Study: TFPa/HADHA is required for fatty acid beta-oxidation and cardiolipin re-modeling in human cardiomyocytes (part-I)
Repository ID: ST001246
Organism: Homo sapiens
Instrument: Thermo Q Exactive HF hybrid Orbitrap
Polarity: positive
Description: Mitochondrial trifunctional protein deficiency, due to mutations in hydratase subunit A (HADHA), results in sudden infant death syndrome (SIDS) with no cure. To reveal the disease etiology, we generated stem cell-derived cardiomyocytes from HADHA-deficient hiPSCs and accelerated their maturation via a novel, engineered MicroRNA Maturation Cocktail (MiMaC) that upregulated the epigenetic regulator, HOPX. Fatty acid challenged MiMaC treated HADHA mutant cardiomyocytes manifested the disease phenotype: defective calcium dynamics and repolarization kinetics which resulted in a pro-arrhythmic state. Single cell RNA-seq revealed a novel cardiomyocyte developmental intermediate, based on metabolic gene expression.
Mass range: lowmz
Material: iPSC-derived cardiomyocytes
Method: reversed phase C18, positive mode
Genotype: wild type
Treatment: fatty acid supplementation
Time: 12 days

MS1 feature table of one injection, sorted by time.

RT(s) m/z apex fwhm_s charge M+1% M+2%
712 247.1666 2.8e5 13 - - -
712 350.2543 1.9e5 8 - - -
712 258.8180 1.8e5 13 - - -
712 342.1679 1.7e5 5 - - -
712 187.1263 1.4e5 15 - - -
712 372.7382 1.4e5 11 - - -
712 436.3260 1.3e5 4 - - -
712 341.7985 1.3e5 4 - - -
712 750.5581 3.0e5 5 - - -
712 432.2379 1.8e5 3 - - -
712 359.0996 1.4e5 29 - - -
713 414.2696 9.3e5 21 - - -
713 520.4365 1.6e5 9 - - -
713 157.1165 1.5e5 4 - - -
713 149.0161 3.5e5 6 - - -
713 214.0702 2.3e5 5 - - -
713 196.1592 1.6e5 5 - - -
713 892.8683 1.5e5 3 1 52 -
713 351.9889 1.4e5 8 - - -
714 214.1054 4.4e5 14 - - -
714 580.2963 1.5e5 4 - - -
714 130.1533 3.1e5 7 - - -
714 214.9530 2.4e5 4 - - -
714 213.2302 2.4e5 4 - - -
714 866.8525 2.2e5 3 - - -
715 210.3157 2.0e5 4 - - -
715 752.7277 3.2e5 3 - - -
715 764.5733 1.8e5 5 - - -
715 133.1417 1.5e5 5 - - -
715 369.3516 1.3e6 3 1 37 -
715 757.6821 1.8e5 3 - - -
716 130.1650 3.3e5 6 - - -
716 198.1767 2.8e5 7 - - -
716 130.1538 2.5e5 3 - - -
716 137.0710 1.8e5 3 - - -
717 214.1090 3.0e5 7 - - -
718 214.0801 1.3e6 14 - - -
718 214.0775 1.3e6 135 - - -
718 149.0194 6.7e5 3 - - -
718 130.1533 3.0e5 6 - - -
718 160.0228 5.8e5 51 - - -
718 281.8427 2.0e5 9 - - -
718 217.9688 2.0e5 9 - - -
718 1015.9434 1.5e5 2 - - -
718 233.1123 5.3e5 68 - - -
719 988.9262 4.8e5 3 1 56 -
719 962.9097 4.7e5 2 1 57 -
719 269.2264 1.8e5 3 - - -
719 223.8838 1.5e5 18 - - -
719 993.8819 1.4e5 3 - - -
719 936.8964 3.4e5 2 - - -
720 196.1593 1.6e5 6 - - -
720 214.0701 3.7e5 6 - - -
720 214.1121 1.9e5 5 - - -
721 132.1383 1.1e6 51 - - -
721 199.1806 1.7e5 7 - - -
721 229.1090 1.7e5 6 - - -
721 280.1545 1.5e5 4 - - -
721 237.0768 1.4e5 6 - - -
722 214.1462 2.3e5 7 - - -
722 315.2103 2.4e5 3 - - -
722 210.3131 2.1e5 10 - - -
722 158.0963 1.6e5 3 - - -
722 196.1447 1.4e5 3 - - -
723 125.1074 5.6e5 33 - - -
723 465.3765 2.3e5 2 - - -
723 196.8652 2.2e5 2 - - -
723 751.5610 1.8e5 3 - - -
723 1071.9066 1.5e5 4 - - -
723 371.2404 3.2e5 18 - - -
723 269.2263 1.9e5 4 - - -
724 130.1656 3.6e5 1 - - -
724 214.1016 1.2e6 13 - - -
724 214.1087 3.5e5 7 - - -
724 1137.0285 2.3e5 3 1 60 -
724 1093.9679 1.9e5 4 - - -
724 487.3929 1.5e5 5 - - -
725 1066.9523 6.9e5 4 1 80 37
725 369.3515 4.3e5 3 - - -
725 279.1359 2.3e5 17 - - -
725 1092.9668 1.6e5 5 - - -
725 146.0634 1.5e5 6 - - -
725 1016.9569 1.4e5 3 - - -
725 964.9261 2.4e5 2 - - -
725 793.6851 2.3e5 3 - - -
725 213.2326 2.0e5 3 - - -
725 990.9397 1.9e5 2 - - -
726 502.3163 1.8e5 2 - - -
726 196.1592 1.6e5 2 - - -
726 157.1165 1.5e5 6 - - -
726 214.9558 1.4e5 3 - - -
726 304.2102 1.7e5 4 - - -
726 664.4570 1.4e5 7 - - -
727 371.3154 2.6e5 5 - - -
728 226.2173 1.5e5 7 - - -
728 214.1016 1.3e6 15 - - -
728 297.2902 1.4e5 3 - - -
728 436.3260 1.3e5 3 - - -
729 602.5174 2.1e5 10 - - -
729 419.3153 3.8e5 15 - - -
729 1094.9804 2.7e5 4 1 103 -
729 465.3765 1.7e5 5 - - -
730 415.2117 2.1e5 3 - - -
730 210.3119 1.7e5 7 - - -
730 663.4533 3.0e5 6 - - -
730 324.2000 2.0e5 5 - - -
730 279.1410 7.4e5 61 - - -
730 279.1736 5.5e5 34 - - -
730 149.0161 4.6e5 7 - - -
730 450.3578 3.1e5 12 - - -
730 214.0704 2.7e5 6 - - -
730 266.1470 2.0e5 2 - - -
730 408.3107 1.6e5 4 - - -
731 130.1656 3.4e5 5 - - -
731 282.1675 2.6e5 3 - - -
731 213.2299 2.0e5 3 - - -
731 216.0945 9.1e5 69 - - -
731 130.1532 3.4e5 11 - - -
731 214.9546 2.0e5 2 - - -
731 200.1919 1.6e5 6 - - -
732 137.0709 2.0e5 7 - - -
733 214.0340 4.2e5 5 - - -
733 213.2320 2.3e5 3 - - -
733 228.1962 1.6e5 12 - - -
733 214.1155 1.9e5 2 - - -
733 279.1448 6.4e5 47 - - -
733 184.9857 1.6e5 4 - - -
734 532.4393 5.7e5 53 - - -
734 132.1383 1.3e6 11 - - -
734 144.1383 1.7e5 5 - - -
734 196.1592 1.6e5 6 - - -
734 371.1625 1.5e5 11 - - -
735 168.0371 1.7e5 6 - - -
736 501.4079 1.8e5 7 - - -
736 301.1945 4.3e5 18 - - -
736 132.1657 2.7e5 13 - - -
736 226.2174 1.7e5 3 - - -
737 201.0581 2.6e5 6 - - -
737 228.1961 1.6e5 4 - - -
737 130.0500 1.4e5 7 - - -
738 367.3358 1.0e6 2 - - -
738 214.0318 4.8e5 3 - - -
738 1042.9895 3.4e5 2 - - -
738 506.4204 2.5e5 3 - - -
738 151.0274 4.5e5 41 - - -
738 210.3128 2.0e5 10 - - -
738 335.8686 1.9e5 6 - - -
738 149.0336 1.8e5 4 - - -
739 213.2320 2.2e5 3 - - -
739 217.9701 1.8e5 3 - - -
739 196.8652 1.8e5 3 - - -
739 149.0301 3.7e5 3 - - -
739 256.8206 3.2e5 9 - - -
739 214.9524 2.1e5 4 - - -
739 224.2006 1.8e5 6 - - -
739 200.1919 1.6e5 3 - - -
740 214.1053 5.1e5 15 - - -
740 214.1937 4.9e5 2 - - -
740 214.0702 2.6e5 2 - - -
740 158.0300 2.0e5 4 - - -
740 133.1416 1.8e5 9 - - -
741 304.2101 3.9e5 3 - - -
741 175.1482 1.8e5 2 - - -
741 1101.0667 4.7e5 2 1 110 -
741 1072.0159 3.6e5 2 1 78 -
741 161.1325 2.8e5 3 - - -
741 135.1168 2.8e5 2 - - -
741 676.6606 2.4e5 2 - - -
741 1088.0517 2.4e5 2 - - -
742 135.0838 7.3e5 49 - - -
742 241.2222 2.2e5 6 - - -
743 158.0964 1.6e5 7 - - -
743 214.0740 5.8e5 56 - - -
743 130.1533 4.2e5 10 - - -
743 228.1961 1.8e5 7 - - -
743 136.1121 1.7e5 6 - - -
743 284.2777 1.6e5 8 - - -
743 420.3191 1.6e5 3 - - -
743 168.0372 1.6e5 14 - - -
744 144.1747 1.3e6 63 - - -
744 214.1121 2.0e5 5 - - -
745 214.1449 2.3e5 12 - - -
745 195.1858 2.1e5 5 - - -
745 223.8838 1.4e5 4 - - -
745 149.0298 3.6e5 3 - - -
745 252.2281 1.7e5 2 - - -
745 167.1542 1.6e5 4 - - -
746 277.8809 1.4e5 8 - - -
746 130.1545 4.0e5 4 - - -
746 664.4565 1.6e5 3 - - -
746 152.1069 1.5e5 6 - - -
747 304.2097 1.5e5 5 - - -
747 184.1445 1.5e5 5 - - -
748 196.8652 2.2e5 5 - - -
748 213.1910 1.0e6 40 - - -
748 130.1618 9.2e5 3 - - -
748 393.2903 8.3e5 49 1 12 -
748 239.2246 7.0e5 36 - - -
748 265.1436 6.9e5 47 1 22 -
748 218.0845 4.0e5 10 - - -
748 279.1359 3.2e5 27 - - -
748 201.0582 2.9e5 4 - - -
748 214.1088 2.8e5 13 - - -
748 520.4365 2.2e5 2 - - -
748 339.3454 2.1e5 3 - - -
748 253.2409 1.8e5 17 - - -
748 751.5614 1.7e5 15 - - -
748 279.1772 6.9e5 56 - - -
748 279.1736 5.4e5 14 - - -
748 339.2362 2.7e5 6 - - -
748 214.0336 2.5e5 7 - - -
748 602.5175 2.4e5 4 - - -
748 501.4080 2.0e5 5 - - -
748 217.9701 1.7e5 3 - - -
748 371.1625 1.6e5 7 - - -
749 533.4426 2.0e5 2 - - -
749 125.1074 7.1e5 32 - - -
749 502.3160 2.6e5 4 - - -
749 137.0710 2.0e5 3 - - -
749 537.3945 1.5e5 9 - - -
750 130.1673 2.1e5 3 - - -
750 227.2064 7.6e5 32 - - -
750 214.1919 4.4e5 2 - - -
750 149.0301 3.8e5 4 - - -
750 487.3932 1.5e5 12 - - -
750 212.1972 3.4e5 29 - - -
750 315.2312 2.2e5 3 - - -
750 764.5736 2.1e5 6 - - -
750 145.1781 1.9e5 5 - - -
751 149.0163 4.3e5 4 - - -
751 256.8206 3.8e5 18 - - -
751 210.3154 2.2e5 5 - - -
752 219.0476 8.4e5 65 - - -
752 159.0303 8.0e5 49 - - -
752 135.0838 6.6e5 8 - - -
752 214.0706 2.7e5 3 - - -
752 217.9675 2.1e5 3 - - -
752 130.1536 3.4e5 5 - - -
753 226.2124 2.4e5 6 - - -
753 448.3506 1.7e5 7 - - -
753 144.1383 1.7e5 5 - - -
753 369.3518 5.6e5 3 1 41 -
753 198.1768 2.6e5 3 - - -
753 357.1474 1.8e5 5 - - -
753 297.2903 1.8e5 3 - - -
753 304.2098 1.7e5 4 - - -
754 450.3579 2.8e5 19 1 23 -
754 315.2102 2.7e5 13 - - -
754 374.7348 1.7e5 7 - - -
754 359.0996 2.2e5 4 - - -
754 258.8181 1.8e5 4 - - -
754 436.3253 1.8e5 5 - - -
755 464.3734 7.1e5 20 1 41 -
755 121.0285 6.4e5 48 - - -
755 338.3416 6.0e5 45 1 15 -
755 192.0736 4.4e5 9 - - -
755 382.2858 3.1e5 4 - - -
755 750.5580 2.7e5 7 - - -
755 371.3154 2.3e5 9 - - -
755 487.3925 2.1e5 3 - - -
755 436.3419 2.0e5 6 - - -
755 283.8399 2.0e5 7 - - -
755 664.4574 1.8e5 3 - - -
755 408.3109 1.7e5 18 - - -
755 190.0500 1.7e5 3 - - -
755 138.9066 1.5e5 8 - - -
755 254.8238 3.5e5 18 - - -
755 195.1858 1.9e5 3 - - -
756 342.1913 2.2e5 3 - - -
756 153.1387 3.4e5 32 - - -
756 252.2279 1.6e5 5 - - -
757 214.9531 2.6e5 5 - - -
757 198.8624 1.9e5 3 - - -
757 151.0304 1.6e5 5 - - -
757 229.1090 4.0e5 10 - - -
757 207.0924 2.3e5 4 - - -
757 266.1472 1.5e5 6 - - -
757 338.2326 1.1e6 60 - - -
757 135.0838 6.8e5 7 - - -
757 283.2745 5.8e5 65 - - -
757 368.2701 5.8e5 46 - - -
757 262.0505 2.8e5 10 - - -
757 213.2318 2.5e5 5 - - -
757 214.1479 2.2e5 8 - - -
757 196.1448 1.7e5 4 - - -
757 181.1699 1.6e5 5 - - -
758 142.0041 2.7e5 6 - - -
758 277.9105 6.2e5 17 - - -
758 243.0195 3.6e5 7 - - -
758 196.8652 2.7e5 3 - - -
758 314.7794 1.9e5 7 - - -
759 139.1230 7.8e5 59 - - -
759 158.1539 2.4e5 6 - - -
759 324.1999 2.1e5 4 - - -
759 238.2128 1.8e5 3 - - -
759 160.0145 1.7e5 3 - - -
759 230.1017 1.7e5 3 - - -
759 217.9700 1.6e5 4 - - -
759 239.1488 1.6e5 7 - - -
760 131.1562 2.5e5 8 - - -
760 372.7385 1.5e5 3 - - -
760 323.1966 1.3e6 21 - - -
760 214.1089 2.4e5 9 - - -
760 335.8689 2.3e5 13 - - -
760 435.3219 6.3e5 9 - - -
760 579.2927 3.8e5 6 - - -
760 371.2403 3.5e5 2 - - -
760 345.8976 3.2e5 8 - - -
760 537.3947 2.4e5 2 - - -
760 691.4183 2.3e5 3 1 68 -
760 403.8564 1.7e5 5 - - -
761 124.0870 4.1e5 4 - - -
761 206.8939 3.9e5 3 - - -
761 410.8564 2.8e5 3 - - -
761 243.9417 2.2e5 6 - - -
761 208.8911 1.9e5 3 - - -
761 146.1540 1.8e5 6 - - -
761 157.1699 1.7e5 2 - - -
761 284.2778 1.3e5 6 - - -
761 218.9199 5.9e5 3 - - -
761 284.9102 2.7e5 2 - - -
761 478.8438 2.4e5 2 - - -
761 412.8531 2.3e5 2 - - -
761 274.8813 1.7e5 2 - - -
761 237.0759 1.6e5 4 - - -
762 129.1023 9.0e5 28 1 9 -
762 158.9641 8.7e5 2 - - -
762 498.9014 8.2e5 2 - - -
762 420.8850 7.6e5 2 - - -
762 352.8976 7.5e5 2 - - -
762 294.9392 7.5e5 2 - - -
762 488.8725 7.0e5 2 - - -
762 178.0951 6.2e5 3 - - -
762 429.2404 6.2e5 2 1 33 -
762 556.8602 5.2e5 2 - - -
762 185.1151 3.1e5 3 - - -
762 354.8948 2.7e5 2 - - -
762 242.9257 2.5e5 1 - - -
762 422.8820 2.3e5 2 - - -
762 214.1482 1.5e5 4 - - -
762 165.1136 1.5e5 3 - - -
762 413.8849 1.4e5 2 - - -
762 258.0977 7.3e5 4 - - -
762 488.9556 3.2e5 2 - - -
762 140.0683 2.6e5 4 - - -
762 258.1155 2.2e5 3 - - -
762 218.1515 1.7e5 15 - - -
762 370.2462 1.6e5 2 - - -
763 187.0576 1.3e6 3 1 13 10
763 242.1207 1.3e6 3 - - -
763 284.9935 9.0e5 2 - - -
763 420.9683 3.8e5 2 - - -
763 146.1653 2.8e5 2 - - -
763 160.1809 2.5e5 2 - - -
763 258.1500 2.3e5 5 - - -
763 218.1210 2.1e5 4 - - -
763 138.1278 1.6e5 6 - - -
763 400.9034 1.4e5 3 - - -
763 478.9266 1.3e5 2 - - -
763 198.9567 8.9e5 2 - - -
763 264.9283 4.8e5 2 - - -
763 252.0457 4.5e5 10 - - -
763 352.9809 2.7e5 2 - - -
763 188.9279 2.3e5 2 - - -
763 410.9397 1.6e5 2 - - -
763 479.0103 1.5e5 2 - - -
763 128.9536 1.1e6 2 - - -
763 164.9206 7.0e5 3 - - -
763 332.9156 2.3e5 2 - - -
763 300.8954 1.9e5 2 - - -
763 232.9080 1.7e5 2 - - -
763 217.9671 1.7e5 3 - - -
763 214.0305 1.6e5 3 - - -
763 142.9386 1.3e5 3 - - -
764 430.9140 5.6e5 3 - - -
764 130.1534 1.4e5 5 - - -
765 352.8977 4.1e5 4 - - -
765 488.8728 2.8e5 4 - - -
765 189.0734 1.9e5 6 - - -
765 410.8563 1.6e5 2 - - -
767 131.1624 1.2e6 6 - - -
768 304.8945 1.4e5 6 - - -
768 306.8946 1.4e5 11 - - -
769 164.9301 1.3e5 10 - - -
769 356.9095 1.5e5 12 - - -
769 210.3128 1.3e5 6 - - -
772 214.0706 1.8e5 3 - - -
772 142.0039 1.5e5 3 - - -
775 213.2313 1.5e5 2 - - -
779 131.1629 4.6e5 2 - - -
